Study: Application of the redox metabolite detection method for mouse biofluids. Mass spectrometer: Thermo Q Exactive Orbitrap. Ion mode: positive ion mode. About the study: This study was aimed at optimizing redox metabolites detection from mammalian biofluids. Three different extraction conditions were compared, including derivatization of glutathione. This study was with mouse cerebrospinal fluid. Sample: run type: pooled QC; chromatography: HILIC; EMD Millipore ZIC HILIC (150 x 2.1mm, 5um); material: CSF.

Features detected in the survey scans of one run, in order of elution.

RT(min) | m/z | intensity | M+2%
14.47 | 332.999 | 2.7e4 | -
14.47 | 304.899 | 2.2e4 | -
14.47 | 139.087 | 1.7e4 | -
14.47 | 177.112 | 1.7e4 | -
14.49 | 350.326 | 3.5e4 | -
14.49 | 183.101 | 2.8e4 | -
14.49 | 424.362 | 2.7e4 | -
14.49 | 151.075 | 2.1e4 | -
14.49 | 193.159 | 1.9e4 | -
14.49 | 172.141 | 1.8e4 | -
14.49 | 400.305 | 1.7e4 | -
14.52 | 137.071 | 3.6e4 | -
14.52 | 229.235 | 3.3e4 | -
14.52 | 234.149 | 2.6e4 | -
14.52 | 111.117 | 2.2e4 | -
14.52 | 288.195 | 1.8e4 | -
14.52 | 247.226 | 1.8e4 | -
14.52 | 425.286 | 1.7e4 | -
14.54 | 336.310 | 2.4e4 | -
14.54 | 250.891 | 1.9e4 | -
14.54 | 163.112 | 1.8e4 | -
14.57 | 173.153 | 3.2e4 | -
14.57 | 362.210 | 2.4e4 | -
14.57 | 79.021 | 2.2e4 | -
14.59 | 75.093 | 2.7e4 | -
14.59 | 266.914 | 2.3e4 | -
14.59 | 166.123 | 1.8e4 | -
14.62 | 124.112 | 2.6e4 | -
14.62 | 166.046 | 2.0e4 | -
14.62 | 417.237 | 1.8e4 | -
14.62 | 136.076 | 1.8e4 | -
14.64 | 175.112 | 4.9e4 | -
14.64 | 152.071 | 1.8e4 | -
14.64 | 121.101 | 1.8e4 | -
14.67 | 177.123 | 2.4e4 | -
14.67 | 211.952 | 1.9e4 | -
14.67 | 326.146 | 1.7e4 | -
14.69 | 150.027 | 3.2e4 | -
14.69 | 278.268 | 2.2e4 | -
14.69 | 199.133 | 1.9e4 | -
14.69 | 193.159 | 1.8e4 | -
14.72 | 162.929 | 1.0e5 | -
14.72 | 240.142 | 3.5e4 | -
14.72 | 175.111 | 3.1e4 | -
14.72 | 312.167 | 2.1e4 | -
14.74 | 176.116 | 7.9e4 | -
14.74 | 158.092 | 4.6e4 | -
14.74 | 125.038 | 2.9e4 | -
14.74 | 465.376 | 2.8e4 | -
14.74 | 70.065 | 2.4e4 | -
14.74 | 219.083 | 2.2e4 | -
14.77 | 197.101 | 7.1e4 | -
14.77 | 130.097 | 3.7e4 | -
14.77 | 185.136 | 3.4e4 | -
14.77 | 229.091 | 2.5e4 | -
14.77 | 188.941 | 2.1e4 | -
14.77 | 200.201 | 1.9e4 | -
14.77 | 213.185 | 1.8e4 | -
14.77 | 154.123 | 1.6e4 | -
14.79 | 430.000 | 4.7e4 | -
14.79 | 570.456 | 2.9e4 | -
14.79 | 87.044 | 2.0e4 | -
14.79 | 126.066 | 1.8e4 | -
14.79 | 129.091 | 1.8e4 | -
14.79 | 156.077 | 1.7e4 | -
14.79 | 172.141 | 1.7e4 | -
14.82 | 207.109 | 5.7e4 | -
14.82 | 456.937 | 4.3e4 | -
14.82 | 175.112 | 4.1e4 | -
14.82 | 167.103 | 3.7e4 | -
14.82 | 87.092 | 2.7e4 | -
14.82 | 181.122 | 2.6e4 | -
14.82 | 187.132 | 2.4e4 | -
14.82 | 760.217 | 2.1e4 | -
14.82 | 230.140 | 2.0e4 | -
14.82 | 142.134 | 1.8e4 | -
14.82 | 380.336 | 1.8e4 | -
14.82 | 358.979 | 1.7e4 | -
14.84 | 184.130 | 7.7e4 | -
14.84 | 185.118 | 4.3e4 | -
14.84 | 138.105 | 3.2e4 | -
14.84 | 394.352 | 2.7e4 | -
14.84 | 122.084 | 2.7e4 | -
14.84 | 156.149 | 2.4e4 | -
14.84 | 160.181 | 2.2e4 | -
14.84 | 143.081 | 2.1e4 | -
14.84 | 309.227 | 1.9e4 | -
14.84 | 305.268 | 1.8e4 | -
14.84 | 75.075 | 1.7e4 | -
14.84 | 832.238 | 1.7e4 | -
14.84 | 375.902 | 1.7e4 | -
14.87 | 218.895 | 2.8e4 | -
14.87 | 300.201 | 1.9e4 | -
14.87 | 217.950 | 1.9e4 | -
14.87 | 378.874 | 1.8e4 | -
14.87 | 153.066 | 1.7e4 | -
14.87 | 221.074 | 1.7e4 | -
14.87 | 103.131 | 1.7e4 | -
14.89 | 400.253 | 2.3e4 | -
14.89 | 146.165 | 2.1e4 | -
14.89 | 251.046 | 2.1e4 | -
14.89 | 199.133 | 1.9e4 | -
14.94 | 116.071 | 3.3e4 | -
14.94 | 117.139 | 2.4e4 | -
14.94 | 237.169 | 2.3e4 | -
14.94 | 614.481 | 2.0e4 | -
14.94 | 493.407 | 1.8e4 | -
14.94 | 116.002 | 1.8e4 | -
14.97 | 251.070 | 2.4e4 | -
14.97 | 368.424 | 2.4e4 | -
14.97 | 227.200 | 1.9e4 | -
14.97 | 116.016 | 1.8e4 | -
14.97 | 556.440 | 1.7e4 | -
14.99 | 215.164 | 2.9e4 | -
14.99 | 550.217 | 2.0e4 | -
14.99 | 180.044 | 1.8e4 | -
15.02 | 798.996 | 3.1e4 | -
15.02 | 203.143 | 2.1e4 | -
15.02 | 166.123 | 1.7e4 | -
15.04 | 120.972 | 4.8e4 | -
15.04 | 74.099 | 4.0e4 | -
15.04 | 174.112 | 2.4e4 | -
15.04 | 170.925 | 2.1e4 | -
15.04 | 159.065 | 2.1e4 | -
15.04 | 279.180 | 2.0e4 | -
15.04 | 212.986 | 1.9e4 | -
15.04 | 145.122 | 1.8e4 | -
15.04 | 196.133 | 1.7e4 | -
15.04 | 138.105 | 1.7e4 | -
15.07 | 438.378 | 3.4e4 | -
15.07 | 170.165 | 2.7e4 | -
15.07 | 164.128 | 2.3e4 | -
15.07 | 193.159 | 1.8e4 | -
15.07 | 154.123 | 1.7e4 | -
15.10 | 98.984 | 4.4e4 | -
15.10 | 340.881 | 2.4e4 | -
15.10 | 438.840 | 2.4e4 | -
15.10 | 121.076 | 1.9e4 | -
15.12 | 83.060 | 3.2e4 | -
15.12 | 140.107 | 2.3e4 | -
15.12 | 171.959 | 2.3e4 | -
15.15 | 180.087 | 2.7e4 | -
15.15 | 224.083 | 2.3e4 | -
15.15 | 309.227 | 1.8e4 | -
15.15 | 151.075 | 1.8e4 | -
15.17 | 434.935 | 9.4e4 | -
15.17 | 183.149 | 5.4e4 | -
15.17 | 204.087 | 4.3e4 | -
15.17 | 143.081 | 3.6e4 | -
15.17 | 170.117 | 2.9e4 | -
15.17 | 120.065 | 2.9e4 | -
15.17 | 167.081 | 2.9e4 | -
15.17 | 129.066 | 2.9e4 | -
15.17 | 114.066 | 2.6e4 | -
15.17 | 141.066 | 2.5e4 | -
15.17 | 155.081 | 2.4e4 | -
15.17 | 759.220 | 2.4e4 | -
15.17 | 84.044 | 2.2e4 | -
15.17 | 163.112 | 2.1e4 | -
15.17 | 173.117 | 2.0e4 | -
15.17 | 235.153 | 1.8e4 | -
15.17 | 512.415 | 1.8e4 | -
15.20 | 244.190 | 3.1e4 | -
15.20 | 322.909 | 3.0e4 | -
15.20 | 127.050 | 2.4e4 | -
15.22 | 256.263 | 3.3e4 | -
15.22 | 312.227 | 2.3e4 | -
15.22 | 112.039 | 2.2e4 | -
15.25 | 127.087 | 2.8e4 | -
15.25 | 166.097 | 2.5e4 | -
15.25 | 190.050 | 2.3e4 | -
15.25 | 166.086 | 2.0e4 | -
15.25 | 294.206 | 1.9e4 | -
15.27 | 236.897 | 4.6e4 | -
15.27 | 189.135 | 4.5e4 | -
15.27 | 173.165 | 3.7e4 | -
15.27 | 535.264 | 3.5e4 | -
15.27 | 526.431 | 3.0e4 | -
15.27 | 708.487 | 3.0e4 | -
15.27 | 465.376 | 2.5e4 | -
15.27 | 212.164 | 2.5e4 | -
15.27 | 260.912 | 2.3e4 | -
15.27 | 375.925 | 2.1e4 | -
15.27 | 285.200 | 2.0e4 | -
15.27 | 312.167 | 1.9e4 | -
15.30 | 225.196 | 2.4e4 | -
15.32 | 164.136 | 2.5e4 | -
15.32 | 125.038 | 2.1e4 | -
15.32 | 166.064 | 2.0e4 | -
15.32 | 336.310 | 1.8e4 | -
15.32 | 124.076 | 1.7e4 | -
15.35 | 196.133 | 1.7e4 | -
15.37 | 198.112 | 3.3e4 | -
15.37 | 168.138 | 2.2e4 | -
15.37 | 208.133 | 1.8e4 | -
15.37 | 266.914 | 1.7e4 | -
15.37 | 254.175 | 1.7e4 | -
15.40 | 294.227 | 3.5e4 | -
15.40 | 125.107 | 3.0e4 | -
15.40 | 230.139 | 2.5e4 | -
